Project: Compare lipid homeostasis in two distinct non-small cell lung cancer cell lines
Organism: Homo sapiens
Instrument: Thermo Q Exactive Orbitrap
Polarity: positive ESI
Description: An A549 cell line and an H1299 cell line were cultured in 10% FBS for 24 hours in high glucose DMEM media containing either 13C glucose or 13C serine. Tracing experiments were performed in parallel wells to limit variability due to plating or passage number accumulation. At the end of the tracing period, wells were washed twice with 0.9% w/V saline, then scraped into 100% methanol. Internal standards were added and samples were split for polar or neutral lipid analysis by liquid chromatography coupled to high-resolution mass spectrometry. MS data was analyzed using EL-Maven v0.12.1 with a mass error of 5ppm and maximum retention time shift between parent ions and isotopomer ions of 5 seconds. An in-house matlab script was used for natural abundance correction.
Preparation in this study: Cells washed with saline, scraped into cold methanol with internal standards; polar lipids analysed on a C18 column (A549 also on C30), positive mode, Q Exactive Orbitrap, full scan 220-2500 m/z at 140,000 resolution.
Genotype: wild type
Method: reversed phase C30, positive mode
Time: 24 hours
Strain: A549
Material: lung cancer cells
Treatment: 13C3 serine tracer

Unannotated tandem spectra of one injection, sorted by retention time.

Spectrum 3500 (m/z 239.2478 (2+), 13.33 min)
52.745:2 63.998:2 80.651:2 89.029:2 89.059:4 91.997:2 95.110:2 107.315:2 157.170:13 178.123:2 178.833:2 239.248:100 250.751:2

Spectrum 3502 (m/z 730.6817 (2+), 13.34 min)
53.774:5 58.788:6 59.049:7 63.559:6 66.068:5 81.300:7 89.440:6 91.999:10 105.070:50 120.855:6 131.085:10 137.246:6 174.842:7 213.286:7 355.298:8 384.326:49 386.341:100 401.351:31 402.092:8 403.367:26 667.619:12

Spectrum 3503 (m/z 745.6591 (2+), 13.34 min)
56.750:13 68.192:15 72.111:14 96.491:13 105.070:35 112.399:14 134.389:15 141.280:15 224.831:18 249.895:15 277.266:17 289.724:17 381.898:17 384.326:100 385.331:24 401.354:75 408.382:18 483.456:17 586.523:18 716.211:17 716.335:20 734.455:16

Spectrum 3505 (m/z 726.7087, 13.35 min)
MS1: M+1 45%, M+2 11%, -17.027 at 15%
100.112:36 364.355:21 381.382:100 390.062:8 415.846:9 645.630:55

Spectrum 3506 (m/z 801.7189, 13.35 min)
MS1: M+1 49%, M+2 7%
91.904:23 91.998:30 101.107:100 111.894:25 236.748:35 442.776:25

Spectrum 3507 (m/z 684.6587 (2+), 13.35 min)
56.438:20 77.441:18 97.235:18 100.112:59 101.115:24 105.070:56 110.799:18 113.824:20 131.086:23 206.616:21 231.539:18 270.379:19 354.447:20 366.360:28 382.387:65 383.389:51 384.325:68 384.392:53 385.330:100 402.357:42 514.968:22 648.638:61

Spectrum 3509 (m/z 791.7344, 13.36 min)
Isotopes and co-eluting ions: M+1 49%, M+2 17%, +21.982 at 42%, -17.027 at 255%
63.950:4 67.088:4 88.985:5 91.992:9 111.092:100 347.859:5 379.133:5 573.376:6 771.496:8

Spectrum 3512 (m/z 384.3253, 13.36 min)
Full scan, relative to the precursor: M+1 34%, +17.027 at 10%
57.070:93 64.562:90 102.901:98 126.377:97 196.303:98 212.078:100 216.343:91

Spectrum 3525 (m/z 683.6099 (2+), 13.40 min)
83.085:5 100.112:62 101.115:20 105.070:12 117.070:9 117.138:11 131.085:12 355.298:9 364.357:10 365.359:20 366.364:14 381.384:46 382.386:99 383.390:61 384.326:55 401.352:18 645.625:5 647.635:100

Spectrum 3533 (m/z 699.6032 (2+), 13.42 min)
52.916:12 53.498:15 56.120:13 60.325:12 70.629:18 72.125:15 103.209:19 105.070:74 111.710:19 117.070:25 131.085:19 210.542:20 286.290:17 382.309:45 384.325:100 395.596:17 399.334:25 400.323:33 401.353:55 417.346:29 593.488:21

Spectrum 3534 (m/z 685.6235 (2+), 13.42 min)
51.611:6 54.009:5 78.779:6 100.112:9 104.779:7 105.070:61 117.070:10 122.097:8 131.085:14 145.101:8 187.551:7 243.992:7 253.853:7 355.297:7 384.326:50 385.329:8 386.341:100 401.353:13 403.367:15 451.681:8 505.271:8

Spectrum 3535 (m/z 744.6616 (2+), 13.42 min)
91.998:18 105.070:67 117.070:18 117.297:10 122.096:22 131.086:21 149.847:10 173.912:10 280.169:10 339.473:12 355.300:20 370.918:10 377.542:10 382.309:27 384.325:100 399.336:19 400.321:24 401.352:36 417.346:33 663.577:12 681.591:16 719.687:12

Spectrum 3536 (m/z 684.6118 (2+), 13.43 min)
100.112:32 101.116:20 105.070:16 117.070:9 131.085:18 183.385:8 215.476:10 280.195:8 365.359:21 366.362:11 367.361:11 381.382:16 382.389:54 383.389:52 384.325:44 384.394:19 385.329:73 401.354:10 402.354:33 467.317:8 646.637:10 648.639:100

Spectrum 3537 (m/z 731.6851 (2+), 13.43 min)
55.427:15 64.658:17 67.227:17 68.228:17 79.715:16 79.740:17 94.636:19 105.070:29 106.073:18 250.454:18 255.948:19 276.859:18 384.324:30 385.328:77 386.341:100 387.344:88 401.351:38 403.366:35 404.370:34 635.892:21

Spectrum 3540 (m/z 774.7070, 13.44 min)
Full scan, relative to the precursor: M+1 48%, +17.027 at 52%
74.096:100 105.070:4 384.327:17 401.352:13 412.356:7

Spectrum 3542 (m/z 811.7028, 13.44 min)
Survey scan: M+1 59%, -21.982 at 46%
111.092:100

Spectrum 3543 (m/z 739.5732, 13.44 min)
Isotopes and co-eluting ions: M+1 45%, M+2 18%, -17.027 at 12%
52.944:14 59.061:23 86.018:18 87.864:16 196.107:18 281.828:22 484.676:22 513.827:21 695.999:20 739.577:100

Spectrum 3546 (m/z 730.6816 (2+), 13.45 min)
55.980:6 76.189:6 105.070:34 117.069:10 131.086:11 136.483:7 384.324:83 386.341:100 401.353:47 403.365:37 413.472:8 447.240:9 667.618:12

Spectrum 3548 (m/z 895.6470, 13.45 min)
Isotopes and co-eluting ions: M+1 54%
80.888:4 102.765:4 116.968:46 195.036:100

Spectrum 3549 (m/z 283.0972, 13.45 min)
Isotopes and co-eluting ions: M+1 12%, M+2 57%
57.070:7 91.992:20 191.023:27 283.097:100

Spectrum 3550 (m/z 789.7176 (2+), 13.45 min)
65.563:19 70.531:19 72.081:100 76.658:18 79.051:17 85.793:17 87.430:21 89.107:81 145.765:20 198.388:23 253.638:22 349.648:23 357.706:22 384.325:23 592.506:23 647.173:23 786.258:26

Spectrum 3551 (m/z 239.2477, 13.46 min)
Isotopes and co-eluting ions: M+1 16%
53.007:2 71.919:3 89.060:4 100.110:2 101.923:3 157.170:6 159.151:3 239.248:100

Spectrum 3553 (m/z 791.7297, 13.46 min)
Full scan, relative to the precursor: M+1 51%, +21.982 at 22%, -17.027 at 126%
111.092:100

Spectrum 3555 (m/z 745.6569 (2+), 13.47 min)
53.543:6 71.307:8 86.700:6 87.502:6 98.752:8 105.070:21 127.051:7 131.085:13 236.038:9 272.639:8 316.000:8 354.986:7 355.297:10 384.325:100 385.329:13 399.337:10 401.353:73 665.593:30

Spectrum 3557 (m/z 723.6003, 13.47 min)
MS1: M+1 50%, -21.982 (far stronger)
98.109:2 437.273:2 651.459:2 723.600:100

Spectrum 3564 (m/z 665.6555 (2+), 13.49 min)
50.397:13 59.049:16 68.179:13 91.053:16 96.845:14 100.112:100 105.070:48 117.070:53 117.139:24 119.193:13 131.085:25 145.101:21 186.033:16 314.023:14 355.300:26 364.359:18 381.382:84 383.399:85 384.325:94 573.479:18 647.639:50 673.939:17

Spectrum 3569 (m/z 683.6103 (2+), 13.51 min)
100.112:70 101.115:20 105.070:13 117.070:8 117.138:17 118.142:4 131.085:10 355.298:7 364.357:10 365.360:21 366.363:13 381.383:43 382.387:100 383.390:65 384.325:28 401.351:7 647.635:56

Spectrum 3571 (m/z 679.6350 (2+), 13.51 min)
54.524:19 56.042:20 56.800:20 57.664:22 59.950:19 65.064:20 69.838:20 70.297:22 73.308:21 73.585:21 100.112:100 103.431:23 111.392:25 155.451:23 198.423:22 356.125:23 379.366:39 381.384:80 397.378:57 421.536:26 549.408:26 643.602:33

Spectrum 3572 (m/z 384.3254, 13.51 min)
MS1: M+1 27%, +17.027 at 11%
57.070:74 59.049:97 73.029:98 73.059:69 89.972:79 355.940:80 379.260:100 384.322:97

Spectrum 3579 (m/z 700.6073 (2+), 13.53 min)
53.030:27 63.973:30 74.501:27 91.619:28 91.998:55 100.800:27 105.070:82 120.925:27 132.222:30 154.815:27 175.838:27 202.946:28 271.866:36 328.234:29 360.178:34 384.326:100 385.327:60 402.352:34 599.127:31 649.158:30 679.312:34 697.591:32

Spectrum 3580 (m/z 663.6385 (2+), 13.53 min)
51.272:20 74.562:25 75.971:23 76.867:23 78.969:24 100.112:83 117.139:27 121.140:22 140.156:21 168.312:25 174.218:28 230.694:25 245.668:26 350.802:30 364.356:35 381.382:100 645.627:46 680.242:29

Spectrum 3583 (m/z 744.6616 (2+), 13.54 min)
105.070:77 109.901:10 117.070:19 122.096:22 131.085:26 166.496:10 174.462:11 179.704:11 324.811:10 355.300:17 382.309:32 384.324:100 386.343:15 399.337:30 400.321:21 401.351:36 417.348:24 418.467:11 419.878:11 663.579:19 681.585:12 707.299:12

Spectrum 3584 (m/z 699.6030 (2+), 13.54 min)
54.836:8 68.845:10 91.991:13 97.919:10 105.070:57 120.364:10 121.039:9 122.096:14 125.989:11 126.104:10 131.086:15 209.258:11 330.954:10 382.309:26 384.325:100 399.337:17 400.322:21 401.353:56 405.889:13 417.345:22

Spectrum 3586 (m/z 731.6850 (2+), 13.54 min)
54.238:21 85.045:21 102.915:23 105.070:85 126.696:24 131.086:25 172.392:22 184.688:24 272.333:28 302.318:30 336.315:26 359.340:25 380.312:27 384.327:46 385.328:81 386.341:100 387.343:98 401.351:36 488.454:28 545.699:26 641.687:30 668.613:30

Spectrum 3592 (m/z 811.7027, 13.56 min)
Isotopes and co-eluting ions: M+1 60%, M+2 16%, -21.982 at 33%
111.091:100

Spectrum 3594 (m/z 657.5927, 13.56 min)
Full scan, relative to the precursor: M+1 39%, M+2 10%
75.087:27 105.070:65 122.144:30 268.762:31 276.776:36 358.310:100 384.325:88 401.353:39 429.872:36

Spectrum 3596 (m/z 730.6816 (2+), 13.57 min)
59.049:7 105.070:49 117.070:7 122.096:6 131.086:10 145.101:5 187.148:4 355.300:5 384.326:63 386.341:100 401.353:30 403.367:13 667.604:7

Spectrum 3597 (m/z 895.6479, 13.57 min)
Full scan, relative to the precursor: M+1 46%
116.968:38 160.115:8 195.036:100 211.986:6 322.086:6 384.326:10 447.773:8 828.903:7

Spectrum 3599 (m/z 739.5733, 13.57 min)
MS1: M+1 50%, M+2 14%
59.060:100 78.995:40 120.953:46 345.239:48 410.801:47 419.810:52 539.768:49 555.626:61 739.579:86

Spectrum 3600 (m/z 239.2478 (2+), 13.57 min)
59.322:2 59.909:2 65.894:2 89.060:6 92.399:3 93.616:2 104.173:2 115.412:3 117.447:2 117.937:2 118.270:2 133.086:3 157.170:14 157.746:3 239.248:100 251.362:2

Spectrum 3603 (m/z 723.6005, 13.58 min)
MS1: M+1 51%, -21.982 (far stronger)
91.998:3 120.081:1 248.768:2 303.163:1 723.600:100

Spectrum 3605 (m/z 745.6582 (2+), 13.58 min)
105.070:32 117.069:11 117.134:7 122.096:12 131.085:19 145.101:10 201.725:8 262.312:8 307.903:8 355.299:15 382.310:10 384.325:100 385.328:15 395.747:8 400.325:8 401.355:40 402.357:10 418.352:9 527.549:9 602.115:9 665.593:11 686.577:8

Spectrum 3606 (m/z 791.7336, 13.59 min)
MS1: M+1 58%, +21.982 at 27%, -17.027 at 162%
111.092:100

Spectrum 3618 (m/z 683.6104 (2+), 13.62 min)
100.112:31 101.115:9 117.139:5 364.356:7 365.360:14 366.363:8 381.384:22 382.386:51 383.390:42 384.325:28 401.353:10 647.635:100

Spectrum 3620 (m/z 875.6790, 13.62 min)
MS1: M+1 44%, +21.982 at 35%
91.991:21 100.112:33 116.968:36 158.892:19 195.036:100 381.383:64 450.540:20 485.717:20 548.214:20 645.626:38 783.513:21

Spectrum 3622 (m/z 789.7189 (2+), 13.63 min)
65.420:17 72.081:100 81.420:18 89.107:92 89.970:19 120.697:21 120.733:22 188.605:18 203.527:20 348.710:20 384.324:29 401.352:22 402.042:21 709.399:26

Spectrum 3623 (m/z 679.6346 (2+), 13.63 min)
75.110:27 88.629:26 94.683:22 98.740:26 100.112:100 108.678:26 114.762:29 121.022:25 132.388:25 272.575:32 272.836:29 379.367:54 381.385:66 397.376:44 417.291:27 643.609:66 661.616:92

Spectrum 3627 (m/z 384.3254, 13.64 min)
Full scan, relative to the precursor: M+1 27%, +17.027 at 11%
59.049:100 73.028:61 200.229:47 220.049:46 257.219:49 272.256:48 322.903:49 356.228:70

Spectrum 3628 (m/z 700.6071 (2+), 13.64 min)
68.114:22 68.131:20 91.861:25 101.752:20 105.070:59 113.812:19 117.070:37 131.086:42 161.356:19 177.276:21 225.154:19 261.848:25 272.585:24 324.370:24 356.100:23 384.325:100 385.329:41 401.353:22 696.699:24

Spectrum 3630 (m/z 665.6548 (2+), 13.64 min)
50.853:12 64.932:12 100.112:54 100.184:13 105.070:30 117.070:23 131.085:33 139.581:16 220.494:16 238.186:17 269.300:16 364.361:19 365.674:16 381.383:65 383.400:76 384.326:100 401.351:18 406.260:16 473.589:14 556.872:16 647.639:56 657.620:20

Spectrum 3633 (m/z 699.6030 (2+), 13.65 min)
91.091:13 105.070:79 111.573:13 118.588:13 119.355:12 122.096:17 125.550:16 131.086:21 174.364:16 271.577:19 322.872:16 375.599:16 382.309:41 384.326:100 400.321:19 401.351:42 417.346:44 663.577:17

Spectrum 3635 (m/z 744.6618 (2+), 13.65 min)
58.705:10 59.145:10 80.090:10 91.054:11 94.565:11 105.070:84 117.070:13 122.096:33 127.185:12 131.085:18 351.558:13 355.302:12 382.307:22 384.326:100 399.334:22 400.320:47 401.351:27 417.347:23 560.593:13 681.591:14

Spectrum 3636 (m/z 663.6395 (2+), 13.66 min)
53.383:14 56.146:12 59.047:13 60.315:16 71.166:15 94.613:16 97.812:16 100.112:49 150.762:18 184.299:16 215.676:19 223.755:19 297.418:17 364.357:28 381.383:100 415.864:22 425.520:19 484.269:24 645.627:52

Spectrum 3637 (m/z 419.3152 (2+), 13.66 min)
50.088:11 57.070:42 57.940:11 71.086:75 85.101:47 115.940:12 126.305:15 126.408:13 149.023:100 188.955:14 289.911:11 312.609:13 338.138:12 352.166:14

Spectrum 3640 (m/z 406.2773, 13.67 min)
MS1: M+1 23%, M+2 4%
65.906:26 112.934:31 115.055:33 129.018:78 185.081:100 349.959:38

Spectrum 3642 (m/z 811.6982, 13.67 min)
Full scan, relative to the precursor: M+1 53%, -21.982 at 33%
111.092:100

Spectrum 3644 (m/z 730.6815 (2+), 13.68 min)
53.700:4 57.732:4 93.552:5 105.070:38 122.096:7 143.509:5 151.045:5 185.443:5 226.210:5 355.300:10 384.325:60 385.326:6 386.341:100 401.350:32 403.366:20 667.608:9

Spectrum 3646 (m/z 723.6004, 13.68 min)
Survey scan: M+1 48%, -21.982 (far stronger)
63.082:1 66.955:1 181.813:1 215.139:1 723.600:100

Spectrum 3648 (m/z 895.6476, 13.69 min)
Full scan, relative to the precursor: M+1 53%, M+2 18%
91.991:6 116.968:61 195.036:100 484.224:7 488.718:6 601.010:6

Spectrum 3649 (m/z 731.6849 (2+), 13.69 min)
59.049:10 63.852:9 64.446:10 64.928:11 105.070:66 110.559:11 118.024:10 122.767:9 179.007:11 384.326:34 385.329:35 386.342:73 387.345:100 393.982:13 401.351:18 402.356:15 403.366:21 404.369:14

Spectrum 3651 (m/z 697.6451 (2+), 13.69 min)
53.659:26 53.722:24 62.796:26 62.983:27 68.610:28 88.860:31 91.189:31 100.112:91 179.050:32 306.859:31 342.224:31 355.953:40 381.383:100 397.377:73 626.780:36 643.614:83 661.623:64

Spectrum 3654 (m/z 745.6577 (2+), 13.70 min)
94.395:7 96.398:7 99.202:8 101.811:8 105.070:59 106.945:9 117.070:21 131.086:31 132.091:7 141.422:7 143.085:8 272.606:11 355.300:21 384.325:100 385.327:21 401.353:51 402.357:10 426.941:8 447.388:9 559.949:8 607.675:9 665.593:21

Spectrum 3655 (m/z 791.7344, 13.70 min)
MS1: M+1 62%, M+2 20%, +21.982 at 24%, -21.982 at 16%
111.092:100
